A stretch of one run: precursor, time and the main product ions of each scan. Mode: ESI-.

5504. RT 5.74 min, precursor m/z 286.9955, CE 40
ABUNDANT [20-100%]: 59.0127; 116.9946; 182.9871; 202.9935; 227.1287; 269.1398 | LESS ABUNDANT [5-20%]: 154.9917; 178.9947; 200.0086; 209.1181; 218.9874; 222.9995; 223.0394; 266.9924

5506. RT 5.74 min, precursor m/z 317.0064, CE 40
ABUNDANT [20-100%]: 112.9845 | LESS ABUNDANT [5-20%]: 116.9945; 144.9901; 164.9963; 169.0070; 180.9745; 192.9930; 193.0105; 212.9995; 228.9885; 233.0044; 256.9882; 276.9902; 296.9996

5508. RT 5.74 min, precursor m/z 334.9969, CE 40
ABUNDANT [20-100%]: 111.0051; 116.9947; 128.9956; 166.9919; 178.9932; 182.9887; 186.9984; 190.9945; 210.9837; 211.0024; 230.9901; 250.9976; 294.9866; 314.9937

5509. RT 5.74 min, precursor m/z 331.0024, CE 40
ABUNDANT [20-100%]: 134.0364; 140.9947; 178.9946; 187.0028; 193.0499; 202.9938; 206.9892; 207.0094; 226.9919; 227.0144; 247.0024; 263.0903; 290.9929; 310.9909

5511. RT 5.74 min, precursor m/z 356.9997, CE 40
ABUNDANT [20-100%]: 92.9956; 116.9962; 128.9971; 134.0377; 135.0437; 200.9988; 204.9921; 215.1543; 232.9869; 240.9930; 252.9937; 268.9881; 316.9918; 337.0013

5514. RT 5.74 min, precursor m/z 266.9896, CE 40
ABUNDANT [20-100%]: 96.9590; 116.9947; 128.9954; 136.9846; 140.9950; 151.0002; 178.9921; 182.9888; 199.0014; 206.9872; 218.9895; 226.9938; 247.0025; 266.9916

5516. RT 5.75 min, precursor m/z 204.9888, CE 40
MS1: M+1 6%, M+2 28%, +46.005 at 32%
ABUNDANT [20-100%]: 204.9893 | LESS ABUNDANT [5-20%]: 68.9945; 116.9946; 144.9896; 154.9918; 164.9962; 185.0049 | LOW ABUNDANCE [0-5%]: 128.9947; 137.0013; 156.9919; 157.0101; 176.9984; 184.9865; 185.0236

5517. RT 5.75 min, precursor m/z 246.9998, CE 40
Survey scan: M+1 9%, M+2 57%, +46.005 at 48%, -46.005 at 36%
ABUNDANT [20-100%]: 140.9948; 178.9921; 198.9989; 206.9899; 226.9932; 247.0034 | LESS ABUNDANT [5-20%]: 116.9948; 128.9950; 130.9916; 132.9897; 159.0050; 187.0004; 207.0086; 227.0143

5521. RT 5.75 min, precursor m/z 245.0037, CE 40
ABUNDANT [20-100%]: 180.9888; 204.9897; 245.0069 | LESS ABUNDANT [5-20%]: 128.9949; 156.9901; 176.9964; 178.9919; 205.0100; 216.9892; 224.9964 | LOW ABUNDANCE [0-5%]: 68.9945; 184.9867; 185.0042; 197.0027

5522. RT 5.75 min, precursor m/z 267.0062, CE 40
ABUNDANT [20-100%]: 96.9590; 116.9948; 128.9954; 136.9845; 140.9949; 151.0001; 178.9921; 182.9892; 190.9925; 199.0016; 206.9897; 218.9902; 226.9938; 247.0026

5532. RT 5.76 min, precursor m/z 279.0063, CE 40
ABUNDANT [20-100%]: 96.9589; 238.9935 | LESS ABUNDANT [5-20%]: 116.9942; 130.9920; 190.9922; 192.9896; 199.0006; 199.1336; 211.0007; 214.9247; 214.9511; 218.9897; 230.9896; 259.0026

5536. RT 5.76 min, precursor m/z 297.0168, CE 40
ABUNDANT [20-100%]: 116.9943; 140.9948; 169.0099; 188.9986; 190.9921; 209.0038; 215.9965; 216.9907; 228.9926; 236.9976; 248.9962; 256.9879; 257.0164; 276.9951

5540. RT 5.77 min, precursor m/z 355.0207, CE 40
ABUNDANT [20-100%]: 73.0112; 124.0170; 129.0368; 139.0390; 140.9967; 190.9919; 204.9889; 210.9987; 226.9964; 231.0059; 251.0165; 266.9920; 270.9855; 314.9968

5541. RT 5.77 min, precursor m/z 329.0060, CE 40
ABUNDANT [20-100%]: 176.9964; 193.0478; 194.9896; 200.9990; 204.9900; 209.0790; 216.9917; 225.0004; 240.9890; 248.9986; 268.9885; 288.9897; 300.9794; 308.9980

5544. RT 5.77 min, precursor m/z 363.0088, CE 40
ABUNDANT [20-100%]: 175.0190; 190.9942; 198.9999; 218.9892; 238.9914; 363.0115 | LESS ABUNDANT [5-20%]: 140.9967; 171.0074; 178.9951; 214.9956; 219.0096; 239.0167; 259.0032; 322.9982

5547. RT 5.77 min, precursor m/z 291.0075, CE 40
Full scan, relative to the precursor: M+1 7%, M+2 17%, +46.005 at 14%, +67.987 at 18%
ABUNDANT [20-100%]: 116.9946; 166.9919; 186.9983; 207.0049; 227.0119; 250.9940; 271.0068 | LESS ABUNDANT [5-20%]: 92.9945; 130.9915; 202.9929; 204.9891; 223.0013; 223.0604; 230.9863

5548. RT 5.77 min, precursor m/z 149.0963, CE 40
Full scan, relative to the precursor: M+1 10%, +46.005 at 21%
ABUNDANT [20-100%]: 52.6614; 58.6281; 62.3991; 64.0030; 65.7550; 68.4339; 69.6432; 75.4678; 88.7195; 89.1355; 92.7069; 146.5215; 149.0975

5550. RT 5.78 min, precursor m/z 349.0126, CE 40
ABUNDANT [20-100%]: 128.9954; 156.9895; 161.0008; 176.9964; 178.9922; 204.9900; 215.0323; 216.9883; 224.9969; 240.9881; 244.9854; 245.0070; 288.9957; 329.0109

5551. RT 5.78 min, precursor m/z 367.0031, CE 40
ABUNDANT [20-100%]: 128.9954; 166.9937; 178.9921; 194.9873; 198.9999; 214.9919; 216.8547; 216.9918; 219.0064; 242.9909; 262.9981; 306.9873; 321.0675; 367.0078

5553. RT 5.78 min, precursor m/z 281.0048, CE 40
ABUNDANT [20-100%]: 116.9946; 128.9950; 154.9922; 166.9921; 176.9984; 192.9922; 194.9872; 197.0031; 204.9918; 212.9965; 221.0064; 232.9871; 240.9937; 261.0021

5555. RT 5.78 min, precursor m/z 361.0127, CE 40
ABUNDANT [20-100%]: 140.9971; 173.0042; 188.9970; 193.0109; 209.0062; 215.1007; 216.9940; 237.0016; 252.9941; 257.0086; 280.9885; 300.9941; 320.9911; 340.9977

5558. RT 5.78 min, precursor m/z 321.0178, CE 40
ABUNDANT [20-100%]: 102.9988; 128.9954; 143.0114; 166.9940; 169.0094; 176.9965; 197.0027; 216.9886; 217.0095; 232.9861; 252.9882; 253.1080; 280.9880; 300.9916

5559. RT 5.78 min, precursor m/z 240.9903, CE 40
ABUNDANT [20-100%]: 154.9917; 192.9918; 200.9969; 220.9866; 221.0059; 240.9932 | LESS ABUNDANT [5-20%]: 92.9945; 104.9945; 137.0011; 152.9951; 157.0093; 173.0035; 180.9924; 197.1172

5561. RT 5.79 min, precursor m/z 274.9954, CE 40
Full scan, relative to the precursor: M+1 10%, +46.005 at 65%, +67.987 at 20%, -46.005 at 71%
ABUNDANT [20-100%]: 92.9947; 140.9950; 142.9920; 146.9867; 170.9887; 178.9922; 190.9952; 206.9897; 214.9496; 214.9963; 226.9927; 234.9844; 235.0054; 254.9914

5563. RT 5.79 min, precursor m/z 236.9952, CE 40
ABUNDANT [20-100%]: 149.0963 | LESS ABUNDANT [5-20%]: 216.9892; 236.9963 | LOW ABUNDANCE [0-5%]: 123.0805; 133.0647; 142.9917; 170.9869; 197.0026; 214.1694

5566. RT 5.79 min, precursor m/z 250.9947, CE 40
ABUNDANT [20-100%]: 116.9946; 182.9889; 190.9924; 202.9928; 210.9832; 211.0014; 230.9902; 231.0086; 250.9975 | LESS ABUNDANT [5-20%]: 140.9950; 144.9897; 154.9922; 166.9938; 183.0074

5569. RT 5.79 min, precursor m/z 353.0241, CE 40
ABUNDANT [20-100%]: 128.9957; 135.0055; 140.9951; 152.9953; 161.0020; 188.9964; 209.0034; 216.9923; 228.9871; 229.0134; 248.9951; 264.9884; 300.9930; 338.0795

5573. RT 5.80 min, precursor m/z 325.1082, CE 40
ABUNDANT [20-100%]: 96.9589; 215.0691; 256.9824; 264.9953; 267.0665; 295.0613; 310.0851; 325.1130 | LESS ABUNDANT [5-20%]: 128.9957; 154.9918; 216.9898; 220.9862; 284.9841; 304.9919

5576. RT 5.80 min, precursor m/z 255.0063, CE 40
ABUNDANT [20-100%]: 92.9945; 128.9948; 140.9946; 166.9941; 170.9886; 178.9922; 187.0012; 194.9892; 206.9894; 214.9931; 215.0140; 235.0024 | LESS ABUNDANT [5-20%]: 142.9917; 190.9951

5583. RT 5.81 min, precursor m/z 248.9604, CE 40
ABUNDANT [20-100%]: 112.9845; 116.9947; 154.9916; 182.9869; 188.9966; 228.9925 | LESS ABUNDANT [5-20%]: 140.9948; 161.0031; 178.9945; 180.9924; 200.9967; 209.0054; 220.9863; 229.0118

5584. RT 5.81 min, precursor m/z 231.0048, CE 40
ABUNDANT [20-100%]: 116.9946; 140.9948; 170.9890; 182.9871; 190.9923; 210.9834; 211.0016 | LESS ABUNDANT [5-20%]: 130.9917; 142.9917; 144.9899; 154.9920; 162.9986; 171.0076; 202.9931

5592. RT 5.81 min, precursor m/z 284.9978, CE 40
ABUNDANT [20-100%]: 128.9951; 136.9848; 154.9916; 161.0032; 176.9980; 178.9921; 181.0104; 197.0048; 216.9891; 224.9970; 244.9876; 264.9950; 285.0015 | LESS ABUNDANT [5-20%]: 146.9866

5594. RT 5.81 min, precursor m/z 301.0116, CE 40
ABUNDANT [20-100%]: 128.9947; 166.9919; 176.9963; 192.9894; 194.9869; 197.0026; 204.9912; 214.7946; 216.9910; 232.9824; 240.9887; 252.9885; 260.9817; 280.9887

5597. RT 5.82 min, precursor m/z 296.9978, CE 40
ABUNDANT [20-100%]: 140.9949; 149.0963; 169.0098; 188.9986; 190.9930; 209.0035; 215.1968; 216.9908; 228.9887; 236.9973; 248.9984; 256.9879; 276.9952; 296.9993

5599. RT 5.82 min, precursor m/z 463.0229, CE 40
ABUNDANT [20-100%]: 59.0128; 202.9939; 214.0199; 214.0592; 214.0925; 214.9933; 235.0016; 250.9954; 255.0078; 275.0141; 278.9902; 298.9991; 443.0136; 463.0249

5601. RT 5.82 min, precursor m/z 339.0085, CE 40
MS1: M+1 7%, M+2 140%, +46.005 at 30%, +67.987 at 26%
ABUNDANT [20-100%]: 92.9947; 120.9896; 128.9953; 166.9940; 186.9998; 194.9894; 214.9928; 215.0785; 230.9900; 234.9990; 243.0551; 271.0501; 278.9932; 339.0091

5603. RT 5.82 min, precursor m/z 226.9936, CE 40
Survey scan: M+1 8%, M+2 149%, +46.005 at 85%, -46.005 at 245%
ABUNDANT [20-100%]: 140.9948; 142.9916; 166.9925; 178.9921; 186.9995; 206.9895; 207.0084; 209.1180; 226.9961 | LESS ABUNDANT [5-20%]: 116.9948; 128.9948; 138.9991; 159.0051; 163.0000

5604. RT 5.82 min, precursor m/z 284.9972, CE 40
ABUNDANT [20-100%]: 178.9920; 216.9893; 224.9975; 244.9876; 264.9947; 285.0001 | LESS ABUNDANT [5-20%]: 128.9952; 136.9845; 154.9921; 161.0032; 176.9984; 194.9868; 197.0045; 265.0244

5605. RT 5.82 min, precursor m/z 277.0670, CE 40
ABUNDANT [20-100%]: 192.9889; 209.0791 | LESS ABUNDANT [5-20%]: 141.0911; 181.0839; 216.9899; 256.9789; 277.0661 | LOW ABUNDANCE [0-5%]: 140.9949; 188.9969; 209.0049; 212.9953; 228.9887; 236.9973; 257.0068

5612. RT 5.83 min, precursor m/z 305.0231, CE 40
ABUNDANT [20-100%]: 149.0963; 237.1130 | LESS ABUNDANT [5-20%]: 140.9946; 154.9918; 161.0012; 178.9916; 181.0074; 201.0164; 216.9916; 220.9836; 244.9870; 264.9940 | LOW ABUNDANCE [0-5%]: 192.9893; 284.9982

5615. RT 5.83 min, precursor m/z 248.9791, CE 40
ABUNDANT [20-100%]: 112.9844; 116.9945; 154.9916; 182.9867; 228.9887; 248.9820 | LESS ABUNDANT [5-20%]: 161.0029; 164.9958; 178.9922; 180.9921; 188.9963; 209.0050; 220.9834; 229.0107

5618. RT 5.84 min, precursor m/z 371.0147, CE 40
ABUNDANT [20-100%]: 128.9969; 152.9977; 178.9923; 198.9996; 206.9897; 216.9884; 226.9923; 247.0008; 287.0163; 300.9931; 330.9921; 351.0024; 371.0125 | LESS ABUNDANT [5-20%]: 140.9971

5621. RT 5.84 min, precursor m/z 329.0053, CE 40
ABUNDANT [20-100%]: 161.0038; 176.9986; 194.9876; 200.9957; 204.9898; 216.9922; 221.0059; 224.9998; 228.9946; 240.9884; 248.9970; 268.9888; 288.9956; 308.9992

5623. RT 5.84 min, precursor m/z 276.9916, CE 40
ABUNDANT [20-100%]: 192.9890; 209.0791 | LESS ABUNDANT [5-20%]: 141.0911; 181.0839; 216.9899; 256.9880; 276.9944 | LOW ABUNDANCE [0-5%]: 188.9970; 209.0480; 209.0575; 212.9955; 228.9887; 236.9969; 257.0133

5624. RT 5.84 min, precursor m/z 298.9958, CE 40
ABUNDANT [20-100%]: 166.9938; 190.9922; 194.9888; 210.9999; 214.9954; 218.9895; 230.9898; 238.9933; 259.0041; 278.9910; 298.9932 | LESS ABUNDANT [5-20%]: 116.9947; 250.9929; 279.0187

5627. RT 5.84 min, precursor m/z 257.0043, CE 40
ABUNDANT [20-100%]: 170.9868; 188.9966; 192.9910; 216.9894; 236.9977; 257.0080 | LESS ABUNDANT [5-20%]: 92.9945; 140.9949; 142.9917; 152.9957; 173.0040; 190.9927; 209.0056; 228.9921

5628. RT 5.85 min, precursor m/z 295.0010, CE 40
ABUNDANT [20-100%]: 140.9945; 149.0964; 178.9922; 206.9897; 214.9957; 226.9924; 228.9884; 234.9850; 254.9915; 266.9844; 274.9981; 295.0038 | LESS ABUNDANT [5-20%]: 191.0141; 255.0183

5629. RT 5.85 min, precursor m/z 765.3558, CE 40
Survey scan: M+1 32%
ABUNDANT [20-100%]: 59.0127; 215.9896; 216.0161; 242.2525; 301.0056; 327.7975 | LESS ABUNDANT [5-20%]: 87.0709; 101.9014; 233.9435; 636.9891

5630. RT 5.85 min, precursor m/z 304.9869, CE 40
ABUNDANT [20-100%]: 149.0963; 154.9918; 237.1132 | LESS ABUNDANT [5-20%]: 161.0012; 178.9923; 181.0073; 192.9892; 201.0145; 216.9918; 220.9837; 224.9979; 240.9887; 244.9872; 264.9936

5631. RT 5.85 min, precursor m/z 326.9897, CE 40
ABUNDANT [20-100%]: 92.9947; 102.9474; 146.9378; 152.9955; 183.0078; 190.9929; 218.9867; 238.9931; 240.9883; 242.9859; 266.9918; 278.9911; 286.9928; 306.9883

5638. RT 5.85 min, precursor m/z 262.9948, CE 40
ABUNDANT [20-100%]: 128.9949; 166.9921; 178.9940; 194.9874; 202.9926; 214.9927; 222.9835; 223.0023; 242.9908; 243.0164; 262.9978 | LESS ABUNDANT [5-20%]: 116.9950; 156.9896; 195.0075

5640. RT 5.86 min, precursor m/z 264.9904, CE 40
ABUNDANT [20-100%]: 96.9590; 178.9920; 204.9931; 205.0842; 216.9889; 224.9968; 244.9870; 264.9939 | LESS ABUNDANT [5-20%]: 116.9946; 128.9948; 176.9959; 194.9875; 197.0044; 247.0951

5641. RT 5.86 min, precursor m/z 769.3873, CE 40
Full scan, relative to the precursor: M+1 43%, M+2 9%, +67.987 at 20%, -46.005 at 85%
ABUNDANT [20-100%]: 180.9769; 242.8484; 300.7663; 300.9757; 416.4835 | LESS ABUNDANT [5-20%]: 207.0059

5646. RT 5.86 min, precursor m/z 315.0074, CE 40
ABUNDANT [20-100%]: 171.0079; 178.9946; 190.9942; 191.0147; 206.9896; 211.0214; 226.9924; 234.9852; 254.9920; 266.9908; 274.9995; 294.9865; 295.0088; 315.0112

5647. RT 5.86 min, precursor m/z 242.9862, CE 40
ABUNDANT [20-100%]: 174.9554; 242.9853 | LESS ABUNDANT [5-20%]: 59.0127; 92.9947; 116.9947; 139.1119; 146.9603; 181.1230; 183.1021; 194.9874; 202.9929; 222.9837; 223.0025; 225.1130

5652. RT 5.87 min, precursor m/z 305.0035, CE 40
ABUNDANT [20-100%]: 149.0963; 154.9919; 161.0010; 178.9922; 181.0077; 201.0145; 216.9889; 220.9838; 237.1129; 244.9873; 264.9945 | LESS ABUNDANT [5-20%]: 140.9949; 224.9977; 240.9888

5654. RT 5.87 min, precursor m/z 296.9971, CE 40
ABUNDANT [20-100%]: 140.9947; 188.9984; 190.9917; 216.9904; 228.9890; 236.9970; 248.9982; 256.9878; 276.9947; 296.9993 | LESS ABUNDANT [5-20%]: 116.9947; 178.9923; 209.0033; 257.0175

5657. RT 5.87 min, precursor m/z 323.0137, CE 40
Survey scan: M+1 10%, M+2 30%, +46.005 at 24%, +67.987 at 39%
ABUNDANT [20-100%]: 178.9920; 198.9984; 214.9954; 216.9891; 219.0052; 239.0132; 242.9865; 262.9940; 283.0081; 302.9968; 303.0135; 323.0154 | LESS ABUNDANT [5-20%]: 254.9907; 282.9864

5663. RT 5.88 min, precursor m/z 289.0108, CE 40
ABUNDANT [20-100%]: 116.9947; 135.0052; 164.9959; 200.9965; 204.9914; 228.9893; 240.9887; 248.9979; 268.9866; 269.0118 | LESS ABUNDANT [5-20%]: 154.9917; 178.9929; 185.0025; 221.0043

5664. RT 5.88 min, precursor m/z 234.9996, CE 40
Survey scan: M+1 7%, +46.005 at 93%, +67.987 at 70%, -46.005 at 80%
ABUNDANT [20-100%]: 128.9947; 166.9921; 194.9873; 206.9878; 214.9933; 235.0009 | LESS ABUNDANT [5-20%]: 68.9945; 92.9944; 116.9947; 167.0109; 178.9923; 186.9997; 195.0070; 215.0128

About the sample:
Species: Triticum aestivum
Acquired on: Thermo Q Exactive HF-X Orbitrap
Strain: Zhoumai 22
Extract: 80% methanol
Material: grain
Method: negative polarity, C18
This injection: cultivar: ZM22; chromatography: Reversed phase; Thermo Hypersil GOLD C18 (100 x 2.1mm, 1.9um)
Dataset: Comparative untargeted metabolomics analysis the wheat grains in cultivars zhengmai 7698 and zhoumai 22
